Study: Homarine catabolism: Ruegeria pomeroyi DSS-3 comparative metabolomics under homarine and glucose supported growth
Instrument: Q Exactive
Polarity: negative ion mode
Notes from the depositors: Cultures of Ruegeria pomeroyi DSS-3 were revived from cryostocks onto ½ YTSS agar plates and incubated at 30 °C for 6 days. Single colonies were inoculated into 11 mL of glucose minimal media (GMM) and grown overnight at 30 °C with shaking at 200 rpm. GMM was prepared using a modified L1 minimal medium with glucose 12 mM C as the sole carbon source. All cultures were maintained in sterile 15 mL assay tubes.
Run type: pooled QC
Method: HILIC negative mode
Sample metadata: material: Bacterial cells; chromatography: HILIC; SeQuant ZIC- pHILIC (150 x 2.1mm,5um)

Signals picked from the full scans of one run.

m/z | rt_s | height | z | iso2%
181.8414 | 465 | 3.7e5 | - | -
106.0398 | 466 | 2.1e6 | - | -
61.9871 | 466 | 1.4e6 | - | -
81.0445 | 466 | 6.2e5 | - | -
107.0351 | 466 | 5.8e5 | - | -
140.9182 | 466 | 1.0e6 | - | -
96.9762 | 466 | 4.1e5 | - | -
75.0075 | 469 | 7.0e5 | - | -
96.9762 | 472 | 3.9e5 | - | -
81.0445 | 472 | 5.7e5 | - | -
75.0075 | 472 | 6.0e5 | - | -
96.9762 | 474 | 4.3e5 | - | -
254.8818 | 475 | 1.0e6 | - | -
96.9761 | 477 | 4.1e5 | - | -
107.0351 | 478 | 6.3e5 | - | -
109.0395 | 478 | 3.9e5 | - | -
75.0075 | 479 | 5.8e5 | - | -
96.9762 | 479 | 4.1e5 | - | -
252.8839 | 480 | 1.0e6 | - | -
96.9762 | 480 | 4.2e5 | - | -
107.0350 | 481 | 4.5e6 | 1 | -
106.0398 | 481 | 4.1e6 | 1 | 5
61.9871 | 481 | 3.6e6 | - | -
109.0395 | 481 | 2.1e6 | 1 | -
121.0508 | 481 | 1.9e6 | - | -
132.0556 | 481 | 1.8e6 | 1 | -
82.0398 | 481 | 1.4e6 | - | -
83.0238 | 481 | 1.3e6 | - | -
66.0085 | 481 | 1.2e6 | - | -
145.0509 | 481 | 1.2e6 | - | -
91.0289 | 481 | 7.9e5 | - | -
81.0445 | 481 | 7.7e5 | - | -
148.0506 | 481 | 6.7e5 | - | -
133.0508 | 481 | 6.6e5 | - | -
163.0616 | 481 | 5.8e5 | - | -
131.0352 | 481 | 5.8e5 | - | -
134.0349 | 481 | 5.4e5 | - | -
120.0555 | 481 | 5.4e5 | - | -
171.0667 | 481 | 5.3e5 | - | -
118.0398 | 481 | 4.7e5 | - | -
122.0348 | 481 | 4.7e5 | - | -
136.0505 | 481 | 4.4e5 | - | -
157.0509 | 481 | 4.2e5 | - | -
147.0665 | 481 | 3.8e5 | - | -
159.0666 | 481 | 3.8e5 | - | -
123.0552 | 481 | 3.7e5 | - | -
81.0445 | 483 | 5.8e5 | - | -
75.0075 | 485 | 5.5e5 | - | -
96.9762 | 486 | 4.5e5 | - | -
332.8591 | 488 | 3.8e5 | - | -
95.9789 | 488 | 6.3e5 | - | -
61.9871 | 489 | 1.9e6 | - | -
107.0351 | 489 | 6.2e5 | 1 | -
132.0556 | 489 | 3.8e5 | 1 | -
75.0075 | 492 | 5.0e5 | - | -
172.9571 | 492 | 8.6e5 | - | -
61.9871 | 492 | 1.7e6 | - | -
83.0238 | 493 | 5.4e5 | - | -
75.0075 | 494 | 4.7e5 | - | -
96.9762 | 494 | 4.3e5 | - | -
83.0238 | 496 | 3.9e5 | - | -
75.0075 | 498 | 4.7e5 | - | -
75.0075 | 501 | 5.3e5 | - | -
194.9052 | 503 | 1.6e6 | - | -
75.0075 | 505 | 5.2e5 | 1 | -
75.0075 | 506 | 5.4e5 | - | -
96.9761 | 507 | 3.7e5 | - | -
96.9762 | 509 | 3.9e5 | - | -
81.0445 | 509 | 4.5e5 | - | -
107.0350 | 510 | 5.8e5 | 1 | -
197.8072 | 510 | 5.6e5 | - | -
195.8102 | 510 | 3.7e5 | - | -
83.0238 | 510 | 5.8e5 | - | -
75.0075 | 510 | 5.4e5 | 1 | -
96.9762 | 512 | 3.8e5 | - | -
75.0075 | 515 | 5.6e5 | - | -
92.9268 | 520 | 5.4e5 | - | -
106.0398 | 521 | 2.0e6 | 1 | 1
83.0238 | 521 | 5.7e5 | 1 | -
107.0351 | 521 | 4.4e5 | 1 | -
75.0075 | 522 | 5.3e5 | 1 | -
94.9238 | 523 | 3.9e5 | - | -
75.0075 | 525 | 4.9e5 | - | -
94.9238 | 526 | 4.0e5 | - | -
134.8935 | 526 | 1.1e7 | - | -
153.0386 | 526 | 8.7e5 | 1 | -
137.8907 | 526 | 4.2e5 | - | -
130.9562 | 527 | 3.6e5 | - | -
94.9238 | 527 | 4.4e5 | - | -
135.8937 | 530 | 1.2e6 | - | -
75.0075 | 530 | 4.7e5 | - | -
132.8991 | 530 | 5.6e5 | - | -
83.0238 | 531 | 5.4e5 | 1 | -
94.9238 | 531 | 4.5e5 | - | -
75.0075 | 532 | 4.6e5 | - | -
136.8906 | 533 | 3.5e6 | - | -
94.9238 | 535 | 4.7e5 | - | -
75.0075 | 535 | 4.6e5 | - | -
83.0238 | 539 | 3.9e5 | 1 | -
94.9238 | 546 | 4.7e5 | - | -
75.0075 | 548 | 4.2e5 | - | -
197.8073 | 550 | 5.8e5 | - | -
94.9238 | 550 | 5.0e5 | - | -
195.8103 | 550 | 4.3e5 | - | -
106.0398 | 551 | 2.4e6 | 1 | 2
197.8073 | 551 | 2.0e6 | - | -
195.8103 | 551 | 1.6e6 | - | -
107.0351 | 551 | 1.4e6 | 1 | 23
199.8044 | 551 | 1.0e6 | - | -
132.0556 | 551 | 9.2e5 | 1 | -
160.8411 | 551 | 7.9e5 | - | -
162.8381 | 551 | 7.0e5 | - | -
94.9238 | 551 | 4.8e5 | - | -
121.0508 | 551 | 4.7e5 | - | -
145.0509 | 551 | 4.1e5 | 1 | -
171.0667 | 551 | 4.0e5 | - | -
133.0508 | 551 | 3.9e5 | - | -
118.0399 | 551 | 3.9e5 | - | -
94.9238 | 558 | 5.0e5 | - | -
72.9419 | 559 | 4.2e5 | - | -
94.9238 | 560 | 5.3e5 | - | -
83.0238 | 561 | 4.0e5 | - | -
75.0075 | 565 | 4.1e5 | - | -
94.9238 | 566 | 5.6e5 | - | -
92.9268 | 567 | 8.3e5 | - | -
141.0659 | 569 | 5.6e5 | - | -
72.9419 | 570 | 4.6e5 | - | -
98.9656 | 570 | 1.5e6 | - | -
70.9448 | 570 | 5.5e5 | - | -
96.9685 | 570 | 3.9e6 | - | -
159.0765 | 571 | 4.8e6 | - | -
75.0075 | 571 | 4.2e5 | 1 | -
72.9419 | 572 | 4.3e5 | - | -
75.0075 | 574 | 4.1e5 | - | -
72.9419 | 574 | 4.0e5 | - | -
167.0202 | 577 | 7.1e5 | - | -
330.9188 | 577 | 3.9e5 | - | -
75.0075 | 580 | 3.9e5 | - | -
245.1140 | 582 | 8.0e5 | - | -
75.0075 | 582 | 4.0e5 | - | -
75.0075 | 587 | 4.0e5 | - | -
208.9340 | 589 | 2.9e6 | - | -
245.0429 | 589 | 4.1e5 | - | -
160.0606 | 590 | 2.4e6 | 1 | -
142.0499 | 591 | 5.1e5 | - | -
157.0097 | 592 | 3.6e5 | - | -
210.9311 | 592 | 1.2e6 | - | -
215.0322 | 592 | 3.9e5 | - | -
197.8073 | 593 | 1.4e6 | - | -
195.8103 | 593 | 1.0e6 | - | -
107.0351 | 593 | 8.7e5 | - | -
199.8044 | 593 | 7.3e5 | - | -
85.9983 | 593 | 6.0e5 | - | -
66.0085 | 593 | 6.0e5 | - | -
132.0556 | 593 | 4.6e5 | - | -
121.0508 | 593 | 4.5e5 | - | -
286.9118 | 595 | 4.5e5 | - | -
166.0534 | 599 | 4.7e5 | - | -
96.9762 | 600 | 4.3e5 | - | -
96.9762 | 601 | 4.4e5 | - | -
83.0238 | 604 | 5.2e5 | - | -
81.0445 | 604 | 5.0e5 | - | -
96.9762 | 605 | 4.0e5 | - | -
116.9273 | 607 | 2.3e6 | - | -
83.0238 | 608 | 5.7e5 | - | -
75.0075 | 608 | 3.7e5 | - | -
96.9762 | 608 | 4.1e5 | - | -
75.0075 | 610 | 3.6e5 | - | -
128.0314 | 611 | 6.3e5 | - | -
75.0075 | 615 | 3.8e5 | - | -
83.0238 | 616 | 6.2e5 | 1 | -
109.0395 | 616 | 4.7e5 | 1 | -
83.0238 | 625 | 5.0e5 | - | -
81.0445 | 625 | 4.8e5 | - | -
96.9762 | 625 | 4.6e5 | - | -
75.0075 | 625 | 3.9e5 | - | -
134.8935 | 626 | 6.2e5 | - | -
75.0075 | 629 | 3.7e5 | - | -
172.9571 | 631 | 2.7e6 | - | -
154.9464 | 631 | 9.6e5 | - | -
96.9762 | 633 | 4.2e5 | - | -
83.0238 | 634 | 4.4e5 | - | -
96.9762 | 634 | 4.3e5 | - | -
75.0075 | 634 | 3.8e5 | 1 | -
232.9243 | 635 | 4.0e5 | - | -
109.0395 | 638 | 3.9e5 | - | -
107.0351 | 638 | 5.7e5 | - | -
75.0075 | 638 | 3.7e5 | 1 | -
75.0075 | 639 | 3.9e5 | - | -
106.0398 | 640 | 1.8e6 | - | -
83.0238 | 640 | 4.3e5 | - | -
109.0395 | 640 | 4.2e5 | - | -
142.0499 | 642 | 6.1e5 | 1 | -
83.0238 | 644 | 4.7e5 | - | -
75.0075 | 645 | 3.7e5 | - | -
96.9762 | 648 | 4.3e5 | - | -
81.0445 | 649 | 4.5e5 | - | -
81.0445 | 650 | 4.5e5 | - | -
165.0184 | 650 | 1.9e6 | - | -
121.0283 | 651 | 7.4e5 | 1 | -
